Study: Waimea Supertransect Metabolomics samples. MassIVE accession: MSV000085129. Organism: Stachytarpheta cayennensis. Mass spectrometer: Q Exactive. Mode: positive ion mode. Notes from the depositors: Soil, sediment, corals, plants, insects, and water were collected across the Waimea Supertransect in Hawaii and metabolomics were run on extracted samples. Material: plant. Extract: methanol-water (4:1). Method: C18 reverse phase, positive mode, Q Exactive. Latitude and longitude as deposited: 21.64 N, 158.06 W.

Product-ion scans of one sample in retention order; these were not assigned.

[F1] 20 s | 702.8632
m/e | Intensity
:--- | :---
90.9771 | 364
158.9640 | 466
226.9514 | 1000
294.9380 | 59
362.9259 | 174
430.9128 | 51

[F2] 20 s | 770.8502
m/e | Intensity
:--- | :---
90.9771 | 333
158.9640 | 413
226.9514 | 1000
294.9410 | 38
362.9259 | 205
430.9143 | 95

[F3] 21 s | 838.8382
m/e | Intensity
:--- | :---
90.9771 | 256
158.9640 | 395
226.9514 | 1000
294.9378 | 38
362.9262 | 232
430.9135 | 210
498.8989 | 24

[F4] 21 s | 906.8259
m/e | Intensity
:--- | :---
90.9771 | 287
158.9641 | 406
226.9514 | 1000
294.9386 | 35
362.9260 | 297
430.9130 | 224
498.9001 | 27

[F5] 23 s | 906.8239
m/e | Intensity
:--- | :---
90.9771 | 273
158.9640 | 355
226.9513 | 1000
294.9391 | 39
362.9256 | 235
430.9138 | 192
498.9010 | 32

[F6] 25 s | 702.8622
m/e | Intensity
:--- | :---
90.9771 | 361
158.9640 | 471
226.9513 | 1000
294.9385 | 48
362.9257 | 189
430.9146 | 54

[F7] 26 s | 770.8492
m/e | Intensity
:--- | :---
90.9771 | 327
158.9640 | 448
226.9513 | 1000
294.9376 | 38
362.9258 | 207
430.9139 | 94

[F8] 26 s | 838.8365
m/e | Intensity
:--- | :---
90.9771 | 272
158.9640 | 439
226.9513 | 1000
294.9379 | 50
362.9260 | 266
430.9135 | 184

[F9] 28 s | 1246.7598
m/e | Intensity
:--- | :---
90.9770 | 192
158.9642 | 407
226.9513 | 1000
226.9715 | 67
362.9276 | 230
430.9143 | 171
498.9020 | 82
566.8892 | 97
912.3896 | 49

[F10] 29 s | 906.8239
m/e | Intensity
:--- | :---
90.9770 | 290
158.9639 | 399
226.9512 | 1000
294.9389 | 56
362.9257 | 241
430.9130 | 227
498.8991 | 35

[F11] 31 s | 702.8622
m/e | Intensity
:--- | :---
90.9771 | 386
158.9639 | 462
226.9512 | 1000
294.9388 | 46
362.9256 | 222
430.9131 | 60

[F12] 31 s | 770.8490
m/e | Intensity
:--- | :---
90.9771 | 315
158.9640 | 441
226.9512 | 1000
294.9384 | 41
362.9260 | 197
430.9137 | 97

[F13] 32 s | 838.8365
m/e | Intensity
:--- | :---
90.9771 | 282
158.9639 | 402
226.9512 | 1000
294.9388 | 56
362.9257 | 253
430.9134 | 197
498.9003 | 24

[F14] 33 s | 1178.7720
m/e | Intensity
:--- | :---
90.9770 | 170
158.9641 | 306
226.9512 | 1000
294.9390 | 55
362.9258 | 198
430.9121 | 189
493.2365 | 30
498.9013 | 92
566.8888 | 62
576.3319 | 36
636.6820 | 37
849.1368 | 40
1134.7563 | 38

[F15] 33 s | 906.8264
m/e | Intensity
:--- | :---
90.9771 | 274
158.9640 | 388
226.9513 | 1000
294.9396 | 36
362.9259 | 247
430.9135 | 224
498.9011 | 42

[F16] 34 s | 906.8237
m/e | Intensity
:--- | :---
90.9771 | 281
158.9640 | 378
226.9513 | 1000
294.9380 | 63
362.9259 | 264
430.9131 | 237
498.9009 | 32

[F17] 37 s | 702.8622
m/e | Intensity
:--- | :---
90.9770 | 365
158.9639 | 486
226.9512 | 1000
294.9381 | 69
362.9259 | 196
430.9127 | 59

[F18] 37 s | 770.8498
m/e | Intensity
:--- | :---
76.0958 | 39
79.8773 | 40
90.9772 | 257
104.1072 | 260
158.9637 | 385
226.9512 | 1000
362.9263 | 167
430.9156 | 75
684.5987 | 60

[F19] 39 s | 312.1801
m/e | Intensity
:--- | :---
104.1073 | 1000
312.1802 | 143

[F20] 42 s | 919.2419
m/e | Intensity
:--- | :---
120.9664 | 21
217.0470 | 22
269.0183 | 34
311.0287 | 40
329.0396 | 29
429.1364 | 503
445.1104 | 1000
467.0920 | 131

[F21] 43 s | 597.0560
m/e | Intensity
:--- | :---
122.9225 | 35
191.0700 | 36
429.1363 | 193
445.1102 | 1000
455.1147 | 28
505.0337 | 21

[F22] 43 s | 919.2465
m/e | Intensity
:--- | :---
120.9664 | 21
269.0182 | 38
311.0287 | 38
329.0395 | 29
429.1364 | 477
445.1103 | 1000
467.0918 | 126

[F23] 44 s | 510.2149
m/e | Intensity
:--- | :---
86.0605 | 110
87.0445 | 338
104.0709 | 1000
209.0807 | 34

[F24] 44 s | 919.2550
m/e | Intensity
:--- | :---
269.0184 | 34
311.0286 | 39
329.0390 | 31
429.1362 | 468
445.1101 | 1000
467.0916 | 133

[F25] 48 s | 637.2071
m/e | Intensity
:--- | :---
107.0859 | 37
204.1830 | 23
217.0471 | 119
231.0634 | 33
249.0734 | 45
429.1366 | 1000
605.2375 | 31
637.2004 | 178

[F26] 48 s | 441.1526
m/e | Intensity
:--- | :---
203.0525 | 17
208.0691 | 11
226.0780 | 12
245.0630 | 42
287.0371 | 78
289.0527 | 367
303.0109 | 86
305.0240 | 26
331.2624 | 16
349.2737 | 20
397.1610 | 140
409.1265 | 35
423.3099 | 27
441.1531 | 1000

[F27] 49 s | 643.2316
m/e | Intensity
:--- | :---
441.1929 | 49
449.1974 | 18
451.2084 | 23
467.2095 | 104
468.1830 | 23
469.1846 | 31
481.1517 | 20
496.1698 | 132
555.2242 | 85
583.2175 | 536
611.2077 | 30
615.2413 | 19
625.2061 | 23
643.2331 | 1000

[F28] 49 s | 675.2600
m/e | Intensity
:--- | :---
192.9662 | 75
268.9821 | 326
445.1106 | 344
451.1431 | 123
469.2219 | 24
497.1826 | 63
555.1888 | 28
611.2117 | 20
625.1760 | 21
643.2377 | 67
644.2436 | 50
657.2612 | 54
660.2398 | 41
675.2655 | 1000

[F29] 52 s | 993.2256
m/e | Intensity
:--- | :---
94.9300 | 938
136.9401 | 467
180.9298 | 1000
445.1101 | 628

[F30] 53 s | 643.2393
m/e | Intensity
:--- | :---
161.0186 | 21
217.0471 | 20
237.0342 | 32
429.1363 | 349
437.1937 | 18
449.1940 | 18
451.2121 | 17
453.1908 | 10
467.2049 | 136
496.1656 | 12
583.2184 | 57
611.2083 | 22
625.2211 | 32
643.2327 | 1000

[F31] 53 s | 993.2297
m/e | Intensity
:--- | :---
94.9300 | 892
136.9401 | 452
180.9298 | 1000
445.1103 | 610

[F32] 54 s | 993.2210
m/e | Intensity
:--- | :---
94.9300 | 860
136.9401 | 452
180.9299 | 1000
445.1104 | 616

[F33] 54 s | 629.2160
m/e | Intensity
:--- | :---
94.9299 | 15
178.9869 | 54
222.9404 | 426
222.9759 | 23
435.1752 | 30
437.1927 | 24
445.1079 | 22
453.1881 | 144
455.2036 | 12
482.1865 | 45
569.2385 | 58
585.2228 | 12
611.2100 | 48
629.2162 | 1000

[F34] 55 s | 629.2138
m/e | Intensity
:--- | :---
94.9300 | 13
178.9870 | 74
222.9403 | 554
222.9767 | 20
435.1756 | 28
437.1917 | 23
445.1107 | 37
453.1873 | 164
482.1887 | 15
569.2289 | 14
611.2081 | 36
629.2173 | 1000

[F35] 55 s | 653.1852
m/e | Intensity
:--- | :---
247.0357 | 48
445.1103 | 1000
465.2261 | 24
503.2437 | 39
535.2734 | 55
561.2483 | 35
579.2601 | 89
593.2721 | 33
621.2706 | 66
653.1816 | 500

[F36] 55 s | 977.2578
m/e | Intensity
:--- | :---
78.9562 | 203
120.9664 | 73
164.9560 | 352
217.0468 | 36
429.1363 | 1000
445.1102 | 956
571.1007 | 53

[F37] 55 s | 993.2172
m/e | Intensity
:--- | :---
94.9300 | 868
136.9401 | 481
180.9298 | 1000
445.1102 | 613

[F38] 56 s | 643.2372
m/e | Intensity
:--- | :---
161.0185 | 41
217.0468 | 50
237.0339 | 64
249.0729 | 18
429.1362 | 721
437.1918 | 21
449.1967 | 15
451.2103 | 15
453.1881 | 19
467.2038 | 128
583.2212 | 32
611.2134 | 19
625.2269 | 23
643.2352 | 1000

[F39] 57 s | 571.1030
m/e | Intensity
:--- | :---
78.9562 | 236
120.9663 | 82
164.9560 | 258
217.0469 | 82
249.0733 | 31
429.1363 | 1000
445.1102 | 589

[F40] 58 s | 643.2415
m/e | Intensity
:--- | :---
161.0183 | 51
217.0468 | 67
237.0347 | 105
249.0737 | 28
429.1364 | 1000
467.2052 | 113
643.2347 | 832

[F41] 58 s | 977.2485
m/e | Intensity
:--- | :---
78.9562 | 168
120.9664 | 73
164.9560 | 315
217.0473 | 42
249.0732 | 21
429.1363 | 1000
445.1102 | 919
571.1052 | 58

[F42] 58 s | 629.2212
m/e | Intensity
:--- | :---
178.9870 | 143
222.9404 | 1000
222.9761 | 39
435.1755 | 27
445.1128 | 48
453.1869 | 135
565.2401 | 24
611.2054 | 43
629.2172 | 944

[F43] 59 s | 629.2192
m/e | Intensity
:--- | :---
178.9869 | 108
222.9403 | 1000
222.9763 | 36
435.1758 | 21
445.1111 | 33
453.1870 | 117
611.2032 | 30
629.2171 | 848

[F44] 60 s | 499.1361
m/e | Intensity
:--- | :---
192.9669 | 42
245.0211 | 62
261.0521 | 1000
268.9818 | 57
306.9378 | 117
407.0881 | 35
435.0844 | 78
439.1153 | 125
467.1100 | 647
499.1349 | 256

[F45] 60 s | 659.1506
m/e | Intensity
:--- | :---
176.9921 | 67
217.0468 | 63
249.0734 | 30
253.0082 | 382
429.1363 | 1000
445.1102 | 543

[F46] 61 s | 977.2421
m/e | Intensity
:--- | :---
78.9562 | 224
120.9670 | 62
164.9560 | 305
217.0488 | 27
429.1363 | 1000
445.1101 | 881
571.1046 | 57

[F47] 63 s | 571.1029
m/e | Intensity
:--- | :---
78.9554 | 223
120.9664 | 68
164.9560 | 266
217.0469 | 89
249.0733 | 30
429.1362 | 1000
445.1102 | 597

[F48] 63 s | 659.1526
m/e | Intensity
:--- | :---
176.9926 | 54
217.0469 | 81
249.0732 | 26
253.0081 | 444
429.1361 | 1000
445.1100 | 579

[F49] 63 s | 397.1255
m/e | Intensity
:--- | :---
119.0855 | 29
131.0491 | 30
159.0439 | 312
175.0387 | 21
189.0544 | 133
190.0622 | 23
191.0701 | 1000
292.9613 | 21
365.1016 | 91
397.1273 | 88

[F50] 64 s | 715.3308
m/e | Intensity
:--- | :---
94.9301 | 67
96.9283 | 101
116.0834 | 23
119.1484 | 22
202.9120 | 69
204.9092 | 149
306.9380 | 28
308.9371 | 133
343.0022 | 110
429.1370 | 73
445.1133 | 39
479.2438 | 29
715.3270 | 1000

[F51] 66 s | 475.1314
m/e | Intensity
:--- | :---
209.0810 | 344
231.0346 | 1000
235.0449 | 537
249.0620 | 205
259.0450 | 281
267.0713 | 253
277.0549 | 308
289.0552 | 333
291.0709 | 254
309.0812 | 221
333.0814 | 352
361.0765 | 903
379.0871 | 882
447.1343 | 237

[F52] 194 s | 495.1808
m/e | Intensity
:--- | :---
104.9925 | 121
150.1182 | 23
253.1162 | 25
255.0972 | 180
271.1287 | 218
273.1078 | 209
291.1172 | 35
313.1229 | 26
315.1162 | 113
333.1286 | 286
355.1368 | 32
433.1815 | 61
435.1595 | 242
495.1806 | 1000

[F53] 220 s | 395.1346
m/e | Intensity
:--- | :---
121.0264 | 40
139.1129 | 28
147.0059 | 43
181.0493 | 314
203.0311 | 384
203.1801 | 49
209.0051 | 95
209.1145 | 1000
215.0526 | 40
221.0777 | 146
227.0174 | 84
305.1366 | 55
329.9184 | 29
395.1348 | 338

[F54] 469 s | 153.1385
m/e | Intensity
:--- | :---
79.9972 | 7
88.0048 | 8
89.0024 | 118
98.0077 | 40
100.0141 | 13
101.0119 | 25
112.0182 | 33
117.9598 | 42
118.9676 | 6
130.0167 | 6
135.9700 | 19
140.9756 | 13
153.1385 | 1000

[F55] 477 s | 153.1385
m/e | Intensity
:--- | :---
79.9970 | 9
88.0048 | 6
89.0024 | 138
98.0076 | 55
100.0143 | 10
101.0113 | 25
110.0164 | 6
111.0919 | 7
112.0182 | 46
117.9597 | 52
118.9677 | 7
135.9701 | 30
140.9760 | 20
153.1385 | 1000

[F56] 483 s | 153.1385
m/e | Intensity
:--- | :---
79.9973 | 9
89.0024 | 141
93.0702 | 5
98.0076 | 45
100.0145 | 14
101.0113 | 18
112.0181 | 27
117.9597 | 48
118.9674 | 8
135.9701 | 24
140.9753 | 9
153.1386 | 1000

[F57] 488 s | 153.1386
m/e | Intensity
:--- | :---
79.9972 | 10
88.0045 | 7
89.0025 | 110
98.0077 | 40
100.0140 | 10
101.0116 | 21
112.0182 | 27
117.9597 | 49
135.9703 | 24
140.9757 | 12
153.1386 | 1000

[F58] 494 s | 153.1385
m/e | Intensity
:--- | :---
79.9972 | 10
88.0047 | 7
89.0024 | 100
98.0077 | 39
100.0146 | 12
101.0116 | 19
111.0669 | 5
112.0181 | 37
117.9598 | 33
135.9701 | 18
140.9754 | 14
153.1385 | 1000

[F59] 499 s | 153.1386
m/e | Intensity
:--- | :---
79.9971 | 8
88.0046 | 8
89.0024 | 153
96.0812 | 7
98.0076 | 53
100.0145 | 13
101.0121 | 20
112.0181 | 31
117.9597 | 47
118.9672 | 9
135.9701 | 23
140.9753 | 17
153.1385 | 1000

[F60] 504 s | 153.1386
m/e | Intensity
:--- | :---
88.0048 | 6
89.0025 | 115
98.0076 | 40
100.0146 | 12
101.0119 | 16
112.0181 | 30
117.9597 | 38
135.9701 | 21
140.9755 | 13
153.1386 | 1000

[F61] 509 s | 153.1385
m/e | Intensity
:--- | :---
79.9971 | 7
88.0048 | 8
89.0024 | 110
98.0077 | 42
100.0141 | 8
101.0118 | 19
112.0182 | 30
115.9641 | 5
117.9597 | 44
135.9700 | 22
140.9754 | 13
153.1385 | 1000

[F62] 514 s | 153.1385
m/e | Intensity
:--- | :---
79.9972 | 10
89.0025 | 111
98.0077 | 36
100.0141 | 7
101.0115 | 19
112.0182 | 25
112.0870 | 8
117.9598 | 38
135.9701 | 24
140.9756 | 11
153.1386 | 1000

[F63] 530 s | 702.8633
m/e | Intensity
:--- | :---
90.9771 | 380
158.9639 | 470
226.9513 | 1000
294.9384 | 57
310.2661 | 25
362.9256 | 166
430.9135 | 54

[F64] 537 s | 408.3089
m/e | Intensity
:--- | :---
81.0191 | 842
94.0268 | 347
108.0424 | 89
136.0735 | 98
150.0894 | 161
164.1044 | 204
178.1200 | 204
192.1357 | 124
206.1515 | 161
221.1746 | 236
236.1621 | 85
248.1619 | 119
250.1775 | 1000
266.1721 | 298

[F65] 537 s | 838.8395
m/e | Intensity
:--- | :---
85.9564 | 25
90.9770 | 266
109.0084 | 24
158.9639 | 378
226.9512 | 1000
294.9415 | 33
316.8750 | 28
362.9258 | 297
391.1897 | 26
430.9130 | 177
453.9046 | 26
498.9013 | 32
687.1086 | 36

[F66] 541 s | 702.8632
m/e | Intensity
:--- | :---
90.9771 | 373
158.9639 | 500
226.9512 | 1000
294.9395 | 39
362.9258 | 206
430.9113 | 48

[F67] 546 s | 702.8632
m/e | Intensity
:--- | :---
90.9771 | 356
158.9640 | 461
226.9513 | 1000
294.9391 | 49
362.9259 | 168
430.9135 | 43

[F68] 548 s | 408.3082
m/e | Intensity
:--- | :---
81.0191 | 1000
94.0268 | 455
122.0578 | 108
136.0735 | 173
150.0886 | 193
164.1046 | 223
178.1203 | 219
192.1358 | 163
206.1514 | 163
221.1747 | 321
236.1619 | 126
248.1620 | 80
250.1774 | 991
266.1721 | 185

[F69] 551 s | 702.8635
m/e | Intensity
:--- | :---
90.9771 | 336
158.9639 | 467
226.9512 | 1000
294.9386 | 37
362.9252 | 191
430.9129 | 47

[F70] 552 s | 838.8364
m/e | Intensity
:--- | :---
90.9770 | 263
158.9639 | 400
226.9512 | 1000
294.9392 | 32
362.9251 | 238
430.9135 | 209
498.9013 | 28
525.3523 | 24
804.8585 | 22
832.6585 | 22

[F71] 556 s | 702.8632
m/e | Intensity
:--- | :---
90.9771 | 340
158.9640 | 456
226.9512 | 1000
294.9383 | 44
362.9257 | 189
430.9120 | 62

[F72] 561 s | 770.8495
m/e | Intensity
:--- | :---
90.9771 | 275
158.9639 | 365
226.9512 | 1000
294.9392 | 39
362.9254 | 186
430.9140 | 104

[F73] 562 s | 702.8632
m/e | Intensity
:--- | :---
90.9771 | 374
158.9640 | 519
226.9512 | 1000
294.9382 | 45
362.9257 | 194
430.9138 | 52

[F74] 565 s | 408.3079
m/e | Intensity
:--- | :---
81.0191 | 902
94.0270 | 362
108.0421 | 89
122.0579 | 99
136.0735 | 133
150.0890 | 134
164.1048 | 201
178.1197 | 275
192.1357 | 105
206.1520 | 158
221.1753 | 293
236.1623 | 82
250.1773 | 1000
266.1724 | 258

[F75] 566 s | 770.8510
m/e | Intensity
:--- | :---
90.9771 | 308
158.9640 | 353
226.9512 | 1000
294.9393 | 46
310.2345 | 22
362.9249 | 207
430.9147 | 106

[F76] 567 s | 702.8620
m/e | Intensity
:--- | :---
90.9771 | 356
158.9639 | 448
226.9512 | 1000
294.9385 | 47
362.9258 | 175
430.9144 | 45

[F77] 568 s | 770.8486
m/e | Intensity
:--- | :---
90.9771 | 321
158.9640 | 426
226.9513 | 1000
294.9384 | 40
362.9262 | 229
430.9146 | 83

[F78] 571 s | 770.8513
m/e | Intensity
:--- | :---
90.9771 | 342
158.9641 | 486
226.9513 | 1000
294.9387 | 45
362.9261 | 227
430.9143 | 96

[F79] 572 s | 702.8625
m/e | Intensity
:--- | :---
90.9771 | 368
158.9640 | 469
226.9512 | 1000
294.9387 | 47
362.9256 | 214
430.9144 | 57

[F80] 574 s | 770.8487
m/e | Intensity
:--- | :---
90.9771 | 314
158.9640 | 460
226.9512 | 1000
294.9390 | 42
362.9260 | 213
430.9132 | 102

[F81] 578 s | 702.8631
m/e | Intensity
:--- | :---
90.9771 | 385
158.9640 | 457
226.9513 | 1000
294.9388 | 57
362.9258 | 201
430.9139 | 69

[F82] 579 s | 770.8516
m/e | Intensity
:--- | :---
90.9771 | 328
158.9640 | 460
226.9513 | 1000
294.9398 | 40
362.9259 | 212
430.9120 | 112

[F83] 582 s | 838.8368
m/e | Intensity
:--- | :---
90.9771 | 259
158.9640 | 410
226.9513 | 1000
294.9381 | 42
362.9260 | 258
430.9132 | 193
498.9005 | 30

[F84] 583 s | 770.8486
m/e | Intensity
:--- | :---
90.9770 | 310
158.9639 | 468
226.9512 | 1000
294.9392 | 24
362.9258 | 206
430.9132 | 106

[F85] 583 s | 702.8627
m/e | Intensity
:--- | :---
90.9771 | 358
158.9640 | 475
226.9512 | 1000
294.9383 | 46
362.9260 | 183
430.9131 | 48

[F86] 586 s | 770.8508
m/e | Intensity
:--- | :---
90.9771 | 323
158.9640 | 436
226.9513 | 1000
294.9393 | 35
362.9261 | 201
430.9139 | 120

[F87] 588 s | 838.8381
m/e | Intensity
:--- | :---
90.9771 | 295
91.9505 | 20
158.9640 | 386
226.9513 | 1000
294.9389 | 57
362.9258 | 275
430.9136 | 211
498.8972 | 29

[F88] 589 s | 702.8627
m/e | Intensity
:--- | :---
90.9771 | 359
158.9639 | 455
226.9512 | 1000
294.9387 | 46
362.9259 | 211
430.9134 | 63

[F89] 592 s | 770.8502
m/e | Intensity
:--- | :---
90.9771 | 337
158.9640 | 479
226.9513 | 1000
294.9383 | 41
362.9260 | 227
430.9133 | 110

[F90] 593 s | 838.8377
m/e | Intensity
:--- | :---
90.9771 | 253
158.9640 | 394
226.9513 | 1000
294.9385 | 58
362.9258 | 257
430.9130 | 191
498.8992 | 23

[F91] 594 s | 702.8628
m/e | Intensity
:--- | :---
90.9771 | 371
158.9640 | 489
226.9513 | 1000
294.9383 | 44
362.9260 | 194
430.9132 | 53
